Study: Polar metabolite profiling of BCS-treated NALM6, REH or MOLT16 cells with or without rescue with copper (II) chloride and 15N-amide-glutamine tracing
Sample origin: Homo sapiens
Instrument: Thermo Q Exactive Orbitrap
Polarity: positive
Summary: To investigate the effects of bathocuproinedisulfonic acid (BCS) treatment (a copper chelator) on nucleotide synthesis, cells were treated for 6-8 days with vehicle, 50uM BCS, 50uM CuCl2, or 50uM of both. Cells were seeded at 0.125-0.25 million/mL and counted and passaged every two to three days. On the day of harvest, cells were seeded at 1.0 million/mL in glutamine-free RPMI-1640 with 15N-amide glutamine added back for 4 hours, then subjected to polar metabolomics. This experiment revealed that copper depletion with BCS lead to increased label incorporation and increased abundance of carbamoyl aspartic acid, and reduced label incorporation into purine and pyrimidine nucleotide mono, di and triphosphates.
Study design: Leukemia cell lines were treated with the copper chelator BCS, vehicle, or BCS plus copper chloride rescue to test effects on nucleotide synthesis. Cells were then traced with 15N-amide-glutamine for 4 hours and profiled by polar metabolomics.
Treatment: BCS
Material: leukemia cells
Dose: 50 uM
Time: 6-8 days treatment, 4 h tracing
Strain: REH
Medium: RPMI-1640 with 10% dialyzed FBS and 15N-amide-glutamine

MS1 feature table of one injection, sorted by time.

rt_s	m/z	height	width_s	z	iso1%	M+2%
538	81.045	6.0e5	12	-	-	-
540	259.107	2.2e5	7	-	-	-
540	72.044	8.4e4	15	-	-	-
541	228.111	8.5e5	6	-	-	-
541	367.036	7.9e5	16	-	-	-
541	248.034	6.0e5	10	-	-	-
541	339.107	4.6e5	6	-	-	-
541	106.086	4.6e5	9	-	-	-
541	72.081	2.7e5	16	-	-	-
541	102.128	2.6e5	15	-	-	-
541	237.108	2.4e5	9	-	-	-
541	214.032	1.7e5	12	-	-	-
541	119.045	1.6e5	12	-	-	-
541	431.111	1.4e5	16	-	-	-
541	95.060	8.6e4	15	-	-	-
543	348.068	9.0e5	10	-	-	-
543	350.063	3.5e5	13	-	-	-
543	686.093	2.4e5	9	-	-	-
543	124.124	1.5e5	18	-	-	-
543	243.049	7.8e4	13	-	-	-
544	256.175	1.2e5	7	-	-	-
544	97.076	1.1e5	7	-	-	-
546	317.122	2.0e5	7	-	-	-
546	261.060	1.4e5	41	-	-	-
547	167.049	8.8e5	13	-	-	-
547	136.062	8.0e5	15	-	-	-
547	346.058	6.1e5	18	-	-	-
547	73.790	5.5e5	13	-	-	-
547	332.560	3.9e5	9	-	-	-
547	131.055	3.7e5	12	-	-	-
547	374.129	2.9e5	13	-	-	-
547	267.118	2.0e5	15	-	-	-
547	292.102	1.9e5	12	-	-	-
547	144.066	1.8e5	6	-	-	-
547	282.081	1.5e5	16	-	-	-
547	255.060	1.3e5	15	-	-	-
547	128.107	1.2e5	19	-	-	-
547	329.004	1.2e5	10	-	-	-
547	96.044	1.0e5	7	-	-	-
547	73.076	1.0e5	10	-	-	-
